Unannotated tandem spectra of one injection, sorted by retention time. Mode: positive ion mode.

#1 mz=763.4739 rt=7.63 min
184.0733:999 763.4718:528 185.0752:106 760.5877:89 177.1126:60 186.0757:59 760.4542:54 261.2227:50 761.5851:49 133.0819:42 760.5277:39 525.2957:39 327.1963:38 759.9332:36 327.2252:36 569.3198:33 184.0174:33 757.4617:31

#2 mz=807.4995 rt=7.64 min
751.5234:999 627.5329:611 146.9808:569 184.0743:395 807.5015:332 752.5338:238 628.5357:178 605.5550:176 749.5010:166 804.5631:108 750.5077:98 625.5220:95 805.5659:80 805.5088:64 747.4858:57 603.5356:56 621.4998:55 622.4797:55 745.4643:54 467.2524:53 526.3221:50 606.5648:48 626.5287:48 621.4662:46 746.4707:45 133.0843:43 606.5223:42 750.5817:41 185.0780:38 377.2291:36 164.9893:35 623.4977:35 627.4157:35 753.5237:34 804.4660:31

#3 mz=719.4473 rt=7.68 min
719.4470:999 184.0734:148 716.4310:70 715.9093:36 177.1088:34 133.0871:32 289.2190:31 177.0872:26 717.4493:25 437.2350:22 669.3872:22 247.1821:22 326.6974:21 377.2408:21 261.2230:21 525.2789:20 570.3232:20 133.0656:20 149.0990:19 271.2106:18 327.2093:18 715.4202:15 133.0454:14 539.2858:14 179.1045:14 569.3407:14 711.4127:14 131.0518:14 393.2085:13 135.0695:13 716.9171:13 97.0952:13 716.9847:13 157.0775:12 670.4414:12 107.0248:12

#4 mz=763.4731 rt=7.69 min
184.0734:999 763.4695:519 185.0799:99 761.5353:65 761.5850:56 760.5670:49 177.1103:42 186.0709:40 261.2197:38 259.2131:36 481.2628:35 147.0796:34 149.0558:34 133.0881:34 759.4583:34 759.9337:32 760.9662:32

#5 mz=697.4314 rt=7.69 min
697.4301:999 695.0738:90 695.1084:75 133.0840:66 693.9047:55 177.1100:36 289.2147:36 525.2734:35 559.1362:31 261.2185:31 695.3973:30 131.0423:28 481.2490:27 694.3857:26 327.2336:25 175.0960:25 695.3146:25 290.2101:23 561.1313:23 247.2002:22 265.1241:21 482.2247:20 437.2437:20 349.1619:19 327.2161:18 694.8920:18 686.4412:18 626.3827:18 184.0524:17 277.2100:17 285.1723:17 613.3512:17 669.4307:17

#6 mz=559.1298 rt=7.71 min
559.1284:999 301.0580:45 357.0632:42 225.0466:39 223.0624:35 287.0045:32 227.0394:28 226.0437:25 285.0085:23 299.0580:21 300.0623:21 358.0670:18 224.0656:17 356.0637:17 302.0583:17 286.0122:15 355.0688:13 288.0036:9 359.0629:8 305.0147:8 303.0192:8 268.9971:6 375.0847:6 283.0389:6 303.0547:5 373.1051:5

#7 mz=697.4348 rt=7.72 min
697.4316:999 559.1331:145 560.1320:88 381.2974:68 561.1397:66 245.1894:51 695.0982:44 393.2085:40 133.0842:39 341.3064:36 437.2330:30 694.4041:29 339.2194:29 693.9165:28 289.2204:27 562.1329:27 184.0769:26 481.2751:25 525.2761:24 695.0419:24 290.2244:24 694.9197:23 657.3246:23 383.2358:22 569.3241:22 382.2968:21 481.2382:20 179.1097:20 161.0894:19 289.1939:19 463.2241:18 135.0807:18 695.4204:18 560.0791:17 695.3593:17 304.1615:16

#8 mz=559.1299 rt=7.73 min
559.1298:999 225.0463:70 301.0578:57 357.0667:52 227.0417:48 223.0652:45 299.0603:45 300.0594:35 224.0627:31 287.0042:29 356.0690:27 226.0374:26 285.0103:23 358.0676:21 305.0180:17 355.0674:17 288.0079:15 359.0604:15 228.0417:14 302.0500:12 286.0042:12 281.0476:10 304.9828:8 303.0567:8 284.0376:7 303.0161:6 373.1050:6 286.9528:6 268.9975:6 375.0700:6 283.0428:5

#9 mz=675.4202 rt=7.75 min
675.4211:999 140.0696:38 133.0859:32 289.2087:32 671.8956:29 259.2024:27 559.1290:27 245.1916:24 569.3155:23 626.3666:21 613.3427:21 625.3947:19 393.2014:19 175.0972:19 525.2990:19 560.1384:19 161.0916:18 481.2416:18 315.2311:16 669.4227:16 534.9648:16 135.0853:16 495.2503:16 673.2567:16 657.3814:15 482.2697:15 437.2475:15 659.2715:15 672.3615:15 261.2249:14 349.2480:14 373.2119:14 513.2339:14 581.3825:14 177.1256:14 349.1567:14

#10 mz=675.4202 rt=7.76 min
675.4251:999 289.2160:75 184.0688:62 245.1908:44 200.9445:42 177.1144:41 363.2147:38 113.0567:36 671.8891:35 261.2205:34 364.2084:34 133.0916:33 140.0674:32 349.2870:29 672.3823:28 175.0928:28 618.2501:28 673.4794:27 481.2427:27 189.1164:27 559.1368:27 219.1275:26 373.2260:25 177.0921:24 211.1399:24 525.2841:24 161.0961:23 185.0935:21 625.3865:21 283.1811:21 581.3543:20 262.0922:20 625.3296:20 518.3090:20 614.2817:19 407.1903:19

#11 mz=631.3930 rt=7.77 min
631.3932:999 353.2446:185 327.2275:75 325.2085:52 245.1905:35 349.2110:32 365.2313:32 261.2212:29 304.1700:28 561.1403:27 354.2500:27 133.0819:26 289.2070:24 328.2272:24 614.1804:23 393.1996:23 353.1626:23 222.1112:22 581.3640:22 301.1224:22 620.6595:22 629.4429:22 325.1443:21 449.2591:21 158.9613:20 525.3076:20 569.2645:20 301.2097:20 437.2096:20 400.7823:20 149.0742:19 223.1297:19 216.1077:19 291.2379:19 177.1097:19 419.0013:19

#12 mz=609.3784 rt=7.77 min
609.3724:999 327.2348:231 353.2431:164 133.0878:144 283.2589:140 131.0675:102 525.2923:97 353.2083:76 377.1925:74 301.1482:73 175.1026:70 278.2125:62 283.2003:62 326.2173:60 246.1026:58 261.2187:53 481.2386:52 607.3800:52 127.0379:50 135.0844:49 200.9402:49 233.1831:49 607.4083:49 219.0585:48 301.1205:48 366.2203:47 360.1926:47 289.2165:46

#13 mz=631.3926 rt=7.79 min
631.3884:999 353.2365:115 325.2110:58 226.9469:35 437.2372:33 289.2065:32 177.0954:31 135.0750:30 191.1122:28 569.2893:28 327.2274:27 219.1780:27 363.2024:26 365.2322:26 241.1445:25 495.2502:25 354.2535:23 625.4153:23 131.0670:22 629.3840:21 301.1370:20 167.0504:20 134.0906:20 192.0701:19 261.1247:19 301.2144:19 419.2305:19 264.2702:19 243.1238:18 247.1074:18 349.1811:18 477.0059:18 313.2454:18 628.3491:17 628.4305:17 359.1443:17

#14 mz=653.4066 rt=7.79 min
653.4034:999 353.2397:66 534.9595:58 167.0535:49 650.3678:46 175.0935:44 481.2604:44 261.2316:41 625.3798:39 184.0726:39 188.1068:38 649.8797:36 327.2254:35 247.2117:34 261.1963:33 393.2459:33 349.1986:32 394.2069:31 518.3231:31 325.2143:30 437.2271:30 177.0872:30 271.1567:30 549.0302:28 135.0810:27 569.2856:27 481.2304:27 365.2200:26 347.2908:25 482.2312:25 146.0475:25 493.2510:24 493.3138:24 149.0935:24 259.1534:23 384.9493:23

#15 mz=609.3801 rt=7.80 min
609.3800:999 327.2234:179 315.2212:85 283.2658:82 325.2026:75 289.2136:72 177.1114:68 200.9382:57 481.2653:57 171.0542:49 184.0701:46 245.1906:45 333.2422:42 465.2241:42 230.1126:41 155.0730:40 215.0768:40 437.2141:39 131.0660:37 495.2721:37 341.1748:37 349.1963:37 407.1911:36 261.2201:36 242.1161:35 326.2244:35 175.0906:34 464.2554:33 493.3076:33 336.9489:32 155.0091:32 393.2118:32 133.0522:31 481.2036:31 135.0746:30 315.1647:30

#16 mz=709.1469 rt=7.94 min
184.0709:999 709.1487:789 707.1948:194 185.0732:101 200.9589:85 184.0228:79 125.0100:74 225.0458:74 505.1932:73 380.3091:69 158.9624:66 226.9554:62 669.4108:61 204.1123:60 161.0331:58 180.9002:58 188.0699:57 337.2403:55

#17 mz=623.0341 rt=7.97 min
623.0349:999 540.0012:804 477.9870:370 558.0162:281 475.9918:236 455.9876:225 415.9703:195 331.9590:154 393.9781:133 541.0087:129 413.9807:113 393.9554:108 289.9432:83 457.9921:71 329.9645:71 539.9182:71 351.9570:70 494.0078:69 373.9630:67 559.0257:63 226.9527:58 291.9319:54 204.9726:52 274.9236:49 333.9464:48 353.9595:48 269.9347:47 247.9392:46 311.9452:46 216.9183:45 125.9921:45 354.9426:45 411.9671:44 478.9880:42 457.9478:41 287.9376:41

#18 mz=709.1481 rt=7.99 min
709.1420:999 184.0758:482 174.9528:64 707.4610:58 185.0737:55 186.0755:52 357.0806:48 388.3267:43 359.0679:40 184.0116:37 270.9730:32 301.0601:31 210.0271:30 706.2997:30 124.9994:30 109.0994:29 300.0352:29 363.2854:28 223.0717:28 298.1486:28 248.1424:27 416.0118:27 347.1250:27 299.0592:25 248.8846:25 361.0174:25 431.1576:25 652.2036:25

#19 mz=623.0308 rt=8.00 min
540.0031:999 623.0331:935 477.9892:468 558.0150:358 393.9677:258 475.9878:251 455.9874:198 541.0061:167 331.9585:139 415.9761:137 413.9676:126 289.9422:91 333.9551:89 457.9829:84 373.9663:80 269.9324:78 290.9259:78 274.9338:74 353.9498:72 478.9979:69 329.9551:68 352.9570:63 332.9439:61 395.9764:59 351.9578:58 354.9416:56 620.3150:54 349.9679:49 411.9801:48 309.9555:48 371.9640:45 477.9173:45 476.9928:43 244.9317:42 267.9355:42 200.9504:41

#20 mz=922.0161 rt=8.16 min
922.0125:999 378.9126:91 216.9164:78 919.1143:76 200.9503:65 520.8205:57 176.0582:54 325.2071:54 380.8864:52

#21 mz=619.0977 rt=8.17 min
619.0991:999 540.0085:444 477.9918:249 558.0132:137 455.9892:131 393.9700:127 475.9939:101 413.9796:79 351.9547:75 415.9709:72 331.9604:49 457.9897:46 353.9532:45 290.9229:41 329.9625:40 287.9489:40 291.9411:39 247.9362:31 254.9211:27 274.9343:27 541.0033:26 476.9941:25 371.9624:24 559.0112:23 331.9073:23 248.9798:22 475.9243:22 373.9686:22 245.9299:22 349.9289:21 478.9783:21 125.9937:21 414.9696:20 289.9403:19 289.9968:19 349.9651:19

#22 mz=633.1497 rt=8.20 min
633.1485:999 357.0653:25 223.0619:17 299.0611:15 358.0672:12 355.0674:12 356.0668:11 301.0595:11 225.0487:11 361.0268:10 224.0613:9 287.0065:9 300.0615:9 285.0074:9 227.0384:6 373.0932:6 286.0093:5

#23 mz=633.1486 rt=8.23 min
633.1478:999 357.0680:26 299.0606:18 223.0623:15 225.0563:11 355.0597:11 301.0612:11 287.0047:10 358.0620:9 300.0523:9 286.0087:9 227.0397:9 356.0653:8 285.0094:7 302.0636:6

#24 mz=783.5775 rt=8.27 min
184.0722:999 413.2659:199 393.2920:135 146.9834:77 414.2669:68 394.3061:46 301.1411:38

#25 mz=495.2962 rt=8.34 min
184.0746:999 495.2928:363 104.1020:122 184.0348:84 158.9596:80 185.0740:78 125.0016:73 382.3664:65 242.8434:63 226.9487:57 184.8912:47 493.3906:42 155.0162:40 336.3611:40 493.3609:39 165.0596:37 382.3357:37 183.9574:36 96.0855:35 340.9888:35

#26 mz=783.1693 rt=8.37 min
184.0725:999 783.1683:980 185.0755:40

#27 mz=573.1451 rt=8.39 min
573.1461:999 239.0775:32 301.0443:27 240.0735:24 238.0824:20 237.0832:18 305.0185:18 228.0329:16 357.0753:16 382.2007:14 300.0427:14 225.0485:13 167.0614:13 361.1057:13 304.9791:12

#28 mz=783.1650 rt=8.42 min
783.1660:999 184.0715:547 781.2076:93 146.9787:51 781.1146:46 185.0777:39 200.9539:30 125.0004:26 226.9470:23 723.5327:21 723.4767:19 184.0227:19

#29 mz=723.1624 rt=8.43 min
184.0722:999 723.1656:580 721.5187:341 200.9510:130 721.4620:101 185.0652:80 216.9135:78 226.9510:77 301.0670:55 542.4924:54 317.2354:44 190.9210:43 326.8881:42 299.0565:40 459.2124:38 232.9926:37 405.1452:37 459.2436:37 518.2064:37 186.0799:37 357.0475:36 124.9909:35 243.9175:35 540.5291:35 389.2804:34

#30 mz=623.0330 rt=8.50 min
540.0066:999 623.0314:923 477.9839:417 558.0153:287 393.9706:279 455.9850:249 413.9635:174 475.9905:167 541.0107:155 226.9449:122 351.9647:120 331.9500:112 415.9678:101 457.9742:101 478.9818:98 269.9323:93 216.9157:90 559.0050:87 311.9486:82 353.9587:82 291.9342:72 557.9481:72 292.9117:71 290.9334:68 352.9406:67 455.9294:66 540.9659:64 287.9508:61 247.9352:61 289.9480:58 125.9947:55 245.9343:54 373.9620:50 371.9684:50 394.9647:49 333.9249:48

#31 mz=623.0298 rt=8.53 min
540.0074:999 623.0262:985 477.9910:575 558.0167:570 393.9683:328 415.9725:310 455.9896:255 475.9935:217 331.9515:204 226.9522:199 539.9310:158 541.0070:146 371.9599:142 287.9466:141 351.9516:130 413.9771:129 457.9821:124 158.9637:123 289.9394:123 411.9714:121 353.9595:110 478.9876:108 329.9512:108 204.9585:98 373.9553:97 125.9921:96 352.9328:94 245.9399:90 311.9494:87 267.9352:75 602.0308:72 167.9970:71 395.9422:68 373.8961:67 393.9102:66 495.9916:65

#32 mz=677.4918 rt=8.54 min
677.4951:999 200.9547:209 184.0731:142 336.9195:63 206.8926:41 226.9501:34 135.1131:30 109.0824:29 201.9595:28 415.8478:26 268.9327:24 369.3581:24 618.2937:24 270.9704:23 202.9621:23 308.2234:23 147.1185:23 218.9216:23 225.0649:21 341.2584:21 410.1352:21 199.0967:19 215.0680:19 370.3288:19 225.0363:19

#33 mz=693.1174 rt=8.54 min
693.1168:999 216.9222:50 184.0713:35 226.9478:33 218.9144:18 158.9638:16 200.9466:14 691.1534:14 227.9533:12 313.2632:10 301.0529:9 167.0586:9 308.2323:9 417.0250:9 359.0274:8 282.2950:8 161.0107:7 691.5610:7 112.0754:6 151.0428:6 210.0414:6 226.8887:6 239.1016:6 362.0165:6 223.0602:6 420.8741:6 507.0393:6

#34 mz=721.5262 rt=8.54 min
721.5184:999 184.0710:398 200.9532:148 185.0769:58 226.9505:46 541.4045:42 216.9173:40 310.9229:38 325.2075:37 520.4891:34 184.8973:33 264.2606:33 244.9691:32 104.1108:31 206.8969:31 540.4620:30 218.9241:30 331.2679:30 186.0829:28 275.1615:28 442.2924:28 378.9008:27 349.2046:26 135.0016:26 308.2829:25 381.2017:25 580.5056:25 198.9738:25 268.2177:24 370.1761:24

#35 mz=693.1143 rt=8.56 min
693.1144:999 216.9183:25 184.0706:20 226.9484:20 691.1523:19 158.9598:15 282.2757:14 691.5085:11 200.9546:10 218.9185:9 169.0524:8 302.0452:8 677.1111:6 359.0239:6 402.9857:6 675.0905:6 421.0003:6 633.1370:5 678.1076:5 301.0450:5 675.1309:5

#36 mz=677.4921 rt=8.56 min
677.4946:999 200.9534:227 184.0698:194 226.9467:57 201.9532:47 158.9666:44 171.0613:39 308.2064:39 243.0933:37 268.9407:36 296.0779:35 354.1714:31 95.0856:30 216.9118:29 553.3409:29 618.3031:29 134.9924:28 261.2517:28 349.2384:28 530.8456:27 270.9367:27 357.1927:26 190.9366:26 208.9026:26 290.0922:26

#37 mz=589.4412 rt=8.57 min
589.4412:999 200.9532:95 190.9173:44 299.0593:41 325.2135:40 419.0027:33 270.9681:29 216.9123:26 242.8478:26 463.2997:26 465.2289:25 317.8976:25 135.0045:24 138.0618:24 260.9043:24 201.0796:23 209.1200:23 109.0870:22 169.1160:22 188.0715:22 226.9505:21 417.0062:21 190.8081:20 318.8750:20

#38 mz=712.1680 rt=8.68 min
709.1642:999 710.1655:671 712.1631:117 708.1718:112 710.0640:66 200.9508:37 216.9210:35 708.9966:32

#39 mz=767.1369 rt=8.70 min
767.1284:999 184.0740:305 708.1517:111 226.9514:83 707.1684:82 185.0763:53 710.1555:53 200.9567:49 95.0836:46 158.9670:46 707.0953:44 765.5661:42 174.9549:38 224.8745:37 709.1567:34 709.4633:34 709.5118:32 202.9583:31 168.0622:30 216.9200:30 146.9836:29 401.2375:29 310.9349:28 707.0235:28 267.0053:28 336.8751:27 226.9249:26 302.9066:26 696.1222:26 446.8367:26 497.3595:25 284.9655:25 289.9949:25

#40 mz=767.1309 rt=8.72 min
767.1384:999 184.0697:118 707.1735:110 226.9515:81 708.1457:67 709.1683:62 200.9453:49 146.9823:46 216.9207:36 158.9614:35 710.5123:32 287.0160:25 325.2202:23 563.5105:23 185.0715:23 441.2987:22 282.2658:19 306.1295:19 210.8915:19 326.2080:19 436.8746:18 709.4843:18 765.5122:18 355.0257:18 474.9931:18

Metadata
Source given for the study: animalia
Mass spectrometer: maXis
Preparation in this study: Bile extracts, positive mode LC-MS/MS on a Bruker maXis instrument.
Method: positive mode LC-MS/MS, maXis
Material: bile
Data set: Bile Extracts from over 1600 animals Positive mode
